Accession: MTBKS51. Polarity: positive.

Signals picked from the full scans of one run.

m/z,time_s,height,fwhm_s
339.349,937,4.1e1,4
418.350,937,4.1e1,5
465.411,938,1.7e2,5
460.389,938,1.2e2,41
631.590,938,1.1e2,5
282.285,938,1.1e2,41
658.506,938,1.0e2,4
409.356,938,8.1e1,10
428.428,938,6.1e1,6
704.537,938,6.0e1,4
501.524,938,4.2e1,7
638.658,938,1.4e2,7
597.611,938,1.1e2,7
284.917,938,8.9e1,21
365.296,938,5.3e1,12
747.575,938,5.1e1,5
647.625,939,1.3e2,22
459.365,939,9.7e1,20
384.355,939,8.3e1,17
687.649,939,5.2e1,3
720.716,939,4.2e1,5
513.522,939,1.6e2,25
514.436,939,1.2e2,15
643.575,939,1.1e2,4
582.490,939,1.0e2,10
499.403,939,9.9e1,10
412.387,939,8.1e1,28
556.591,939,6.6e1,3
354.304,939,6.3e1,4
415.308,939,6.2e1,15
429.322,939,5.5e1,2
683.623,939,5.3e1,4
286.913,939,5.1e1,13
707.483,939,4.5e1,9
664.664,940,1.5e2,4
627.566,940,1.0e2,17
500.422,940,9.7e1,33
401.289,940,8.9e1,17
472.487,940,8.5e1,15
427.396,940,7.6e1,2
667.582,940,7.5e1,5
704.698,940,7.4e1,10
444.451,940,5.3e1,10
688.661,940,1.1e2,4
629.575,940,9.3e1,5
597.513,940,8.6e1,8
407.346,940,6.6e1,8
431.331,940,6.1e1,11
642.589,941,1.6e2,4
559.498,941,1.6e2,7
501.417,941,1.0e2,8
625.635,941,9.9e1,21
365.291,941,6.8e1,13
718.709,941,4.8e1,4
245.884,941,4.2e1,6
338.346,941,1.5e2,11
638.557,941,9.0e1,7
692.694,941,8.8e1,5
675.651,941,8.7e1,16
420.363,941,7.9e1,10
704.683,941,7.5e1,6
699.622,941,7.4e1,4
406.346,941,6.0e1,27
938.588,941,5.7e1,7
697.621,941,5.5e1,6
619.441,941,4.9e1,5
158.968,941,4.8e1,4
656.596,942,1.6e2,9
682.628,942,1.0e2,3
141.988,942,9.8e1,18
414.407,942,5.9e1,17
392.316,942,5.6e1,5
758.586,942,4.6e1,6
512.410,942,1.3e2,21
658.516,942,1.0e2,5
669.292,942,9.2e1,5
419.337,942,8.8e1,10
568.465,942,7.2e1,5
458.477,942,6.4e1,12
701.668,942,5.5e1,4
451.402,943,1.4e2,38
554.458,943,9.6e1,6
677.666,943,9.5e1,11
513.422,943,8.7e1,4
398.376,943,6.1e1,16
423.366,943,1.5e2,19
540.444,943,9.1e1,3
639.663,943,7.7e1,4
653.579,943,7.3e1,4
377.305,943,7.0e1,14
714.674,943,6.3e1,8
706.706,943,6.2e1,5
730.723,943,4.5e1,11
595.595,944,1.6e2,12
182.976,944,1.5e2,25
679.690,944,6.4e1,4
470.363,944,5.1e1,6
717.558,944,4.5e1,8
743.559,944,3.8e1,4
556.579,944,9.4e1,8
366.320,944,9.4e1,14
937.572,944,7.1e1,8
570.609,944,6.7e1,4
395.345,944,5.7e1,4
352.300,944,5.4e1,5
381.327,944,4.9e1,9
664.662,945,1.7e2,5
557.483,945,1.6e2,6
609.616,945,1.4e2,6
668.606,945,1.2e2,13
100.017,945,5.4e1,5
747.557,945,4.9e1,4
450.405,945,1.8e2,62
557.478,945,1.4e2,34
503.438,945,1.4e2,9
610.532,945,1.3e2,7
651.654,945,1.1e2,14
434.372,945,1.1e2,38
442.433,945,1.0e2,4
409.359,945,9.9e1,18
486.505,945,8.7e1,28
354.296,945,6.9e1,4
653.675,945,5.9e1,6
432.353,945,5.8e1,5
270.286,945,4.5e1,12
559.504,946,1.8e2,39
489.416,946,1.6e2,9
453.419,946,1.5e2,12
568.476,946,1.4e2,22
654.585,946,1.3e2,4
527.437,946,1.0e2,7
499.407,946,1.0e2,6
365.288,946,8.9e1,3
541.447,946,8.9e1,9
351.273,946,8.4e1,15
675.651,946,7.9e1,3
920.719,946,7.7e1,7
934.645,946,7.6e1,9
595.482,946,7.5e1,6
431.342,946,7.4e1,13
791.584,946,5.8e1,11
577.398,946,4.7e1,8
373.256,946,4.5e1,8
758.560,946,4.0e1,4
444.461,946,3.8e1,4
676.666,946,1.6e2,13
462.406,946,1.6e2,35
599.518,946,1.4e2,6
486.404,946,1.1e2,14
569.477,946,9.2e1,7
937.590,946,9.1e1,10
511.397,946,7.0e1,9
313.249,946,5.0e1,4
742.709,946,3.8e1,5
282.282,947,1.0e2,6
712.640,947,9.7e1,10
471.370,947,9.1e1,8
790.592,947,6.8e1,28
678.266,947,4.9e1,3
555.567,947,1.7e2,13
541.552,947,1.7e2,24
451.396,947,1.5e2,8
613.543,947,1.4e2,3
474.405,947,1.3e2,60
698.627,947,1.2e2,12
442.442,947,1.1e2,4
611.516,947,9.6e1,10
671.619,947,8.5e1,15
420.357,947,8.4e1,26
638.545,947,7.7e1,4
393.325,947,6.5e1,10
444.351,947,6.2e1,5
728.682,947,6.1e1,4
706.719,947,5.7e1,3
387.277,947,4.9e1,7
352.202,947,4.2e1,3
746.568,948,9.6e1,18
457.358,948,7.2e1,5
393.224,948,6.7e1,5
432.356,948,5.9e1,6
415.302,948,5.6e1,4
354.200,948,5.5e1,5
502.439,948,1.8e2,63
408.933,948,1.8e2,7
467.436,948,1.8e2,9
527.538,948,1.7e2,21
601.540,948,1.6e2,11
406.937,948,1.4e2,7
463.402,948,1.4e2,44
499.507,948,1.4e2,29
422.376,948,1.3e2,13
425.375,948,1.3e2,4
439.392,948,1.2e2,4
455.434,948,1.2e2,10
419.338,948,9.4e1,29
397.349,948,9.2e1,8
457.351,948,9.2e1,7
597.503,948,8.8e1,5
669.600,948,7.1e1,4
681.584,948,5.7e1,4
670.613,949,1.6e2,7
397.219,949,1.6e2,8
487.395,949,1.5e2,26
696.636,949,1.0e2,11
659.519,949,8.5e1,6
703.549,949,8.0e1,16
339.276,949,6.3e1,11
382.345,949,4.9e1,6
442.351,949,4.6e1,9
717.699,949,4.3e1,3
674.651,949,1.8e2,37
640.587,949,1.7e2,14
488.420,949,1.6e2,61
435.372,949,1.5e2,6
635.627,949,1.5e2,15
657.577,949,1.4e2,6
627.548,949,1.3e2,7
647.620,949,1.3e2,4
700.664,949,9.5e1,15
682.618,949,9.2e1,11
409.351,949,9.1e1,5
410.929,949,8.6e1,9
396.229,949,8.6e1,6
367.314,949,7.4e1,8
458.468,949,5.9e1,3
406.339,949,5.7e1,5
313.246,949,5.7e1,4
457.461,949,5.1e1,8
730.705,949,5.0e1,8
423.363,950,1.7e2,23
595.597,950,1.7e2,8
596.513,950,1.2e2,8
446.366,950,1.1e2,42
223.995,950,9.8e1,17
357.262,950,8.5e1,8
471.477,950,7.7e1,12
354.298,950,7.5e1,12
790.599,950,6.4e1,6
149.029,950,6.1e1,62
405.331,950,5.6e1,9
436.387,950,1.6e2,32
672.633,950,1.6e2,7
599.530,950,1.3e2,4
485.489,950,1.1e2,15
408.364,950,1.0e2,50
659.621,950,9.8e1,5
597.509,950,8.8e1,4
655.583,950,8.8e1,4
444.357,950,7.3e1,2
284.915,950,6.6e1,7
375.270,950,6.1e1,4
663.452,950,6.0e1,8
395.349,950,5.5e1,7
402.310,950,4.4e1,4
559.503,951,1.8e2,3
684.610,951,1.7e2,11
517.452,951,1.7e2,60
617.579,951,1.5e2,29
631.594,951,1.4e2,12
513.524,951,1.3e2,22
649.642,951,1.3e2,18
500.418,951,1.2e2,23
141.965,951,1.1e2,31
528.550,951,1.1e2,26
442.436,951,1.0e2,6
680.679,951,1.0e2,5
611.636,951,9.6e1,16
471.472,951,7.7e1,9
349.285,951,7.4e1,4
585.510,951,1.5e2,18
698.629,951,1.2e2,4
527.429,951,1.1e2,21
366.317,951,1.0e2,22
666.586,951,9.4e1,4
704.699,951,9.2e1,11
469.361,951,8.8e1,3
677.670,951,8.8e1,14
714.672,951,7.8e1,3
458.376,951,7.3e1,2
428.422,951,7.3e1,9
355.294,951,6.0e1,5
291.254,951,5.1e1,6
368.327,951,4.8e1,6
424.381,952,1.8e2,42
410.362,952,1.8e2,16
459.364,952,1.4e2,11
663.655,952,1.1e2,4
555.461,952,9.9e1,4
443.344,952,9.3e1,12
243.891,952,7.9e1,21
665.672,952,7.9e1,16
683.607,952,7.8e1,4
630.460,952,3.9e1,4
465.417,952,1.9e2,32
545.484,952,1.8e2,35
613.551,952,1.3e2,5
690.678,952,1.3e2,27
688.673,952,1.2e2,8
652.556,952,9.2e1,5
679.686,952,7.0e1,7
718.724,952,6.3e1,5
393.318,952,6.1e1,5
381.322,952,5.0e1,4
493.458,953,1.8e2,3
491.434,953,1.7e2,27
527.543,953,1.5e2,8
649.636,953,1.4e2,5
417.319,953,5.5e1,9
525.390,953,5.4e1,4
701.680,953,4.2e1,8
605.582,953,2.0e2,14
595.590,953,1.7e2,5
601.547,953,1.6e2,5
599.535,953,1.4e2,7
363.268,953,1.2e2,3
657.585,953,1.1e2,6
627.565,953,1.1e2,4
499.398,953,9.8e1,6
702.685,953,8.2e1,24
714.683,953,8.1e1,4
724.662,953,6.6e1,6
273.171,953,4.3e1,6
437.385,954,1.5e2,28
460.381,954,1.2e2,11
651.651,954,1.0e2,6
710.637,954,8.9e1,6
921.727,954,6.9e1,4
408.935,954,6.5e1,9
375.276,954,6.5e1,28
747.565,954,6.1e1,11
656.593,954,1.7e2,4
638.556,954,9.2e1,4
412.389,954,9.0e1,8
429.328,954,7.1e1,4
383.340,954,6.6e1,4
414.400,954,6.2e1,4
719.584,954,4.7e1,5
681.598,954,4.6e1,4
658.625,955,1.8e2,22
541.554,955,1.7e2,9
631.588,955,1.5e2,9
569.588,955,1.3e2,10
448.384,955,1.3e2,4
703.542,955,8.1e1,3
472.383,955,7.4e1,5
341.290,955,6.8e1,30
705.685,955,5.8e1,3
664.665,955,1.8e2,16
559.501,955,1.8e2,7
467.434,955,1.7e2,12
477.413,955,1.5e2,6
527.433,955,1.2e2,5
583.488,955,8.8e1,8
393.320,955,6.8e1,6
623.511,955,6.6e1,4
395.342,955,6.4e1,6
503.431,956,1.7e2,22
401.294,956,1.5e2,18
454.438,956,1.5e2,5
696.632,956,8.2e1,11
584.615,956,8.2e1,20
357.266,956,7.6e1,3
689.677,956,6.9e1,10
730.714,956,4.3e1,6
612.544,956,1.8e2,6
481.449,956,1.8e2,42
450.401,956,1.6e2,8
557.480,956,1.5e2,11
668.606,956,1.1e2,7
485.494,956,9.8e1,17
444.350,956,6.6e1,11
432.361,956,6.6e1,13
529.558,956,5.9e1,12
672.527,956,5.8e1,4
615.535,957,1.9e2,8
483.467,957,1.8e2,33
638.650,957,1.8e2,14
545.485,957,1.8e2,2
654.603,957,1.4e2,9
513.516,957,1.4e2,5
629.573,957,1.3e2,11
411.368,957,1.2e2,18
514.436,957,1.2e2,12
455.437,957,9.4e1,5
457.357,957,8.7e1,6
671.620,957,7.1e1,9
497.382,957,6.0e1,5
451.401,957,1.6e2,20
542.560,957,1.3e2,6
686.650,957,1.2e2,23
649.648,957,1.2e2,4
485.383,957,1.1e2,4
569.475,957,1.1e2,7
655.571,957,8.6e1,4
338.347,957,8.2e1,14
669.593,957,7.1e1,3
383.327,957,6.7e1,5
701.555,957,5.5e1,6
573.513,958,1.7e2,5
678.681,958,1.4e2,6
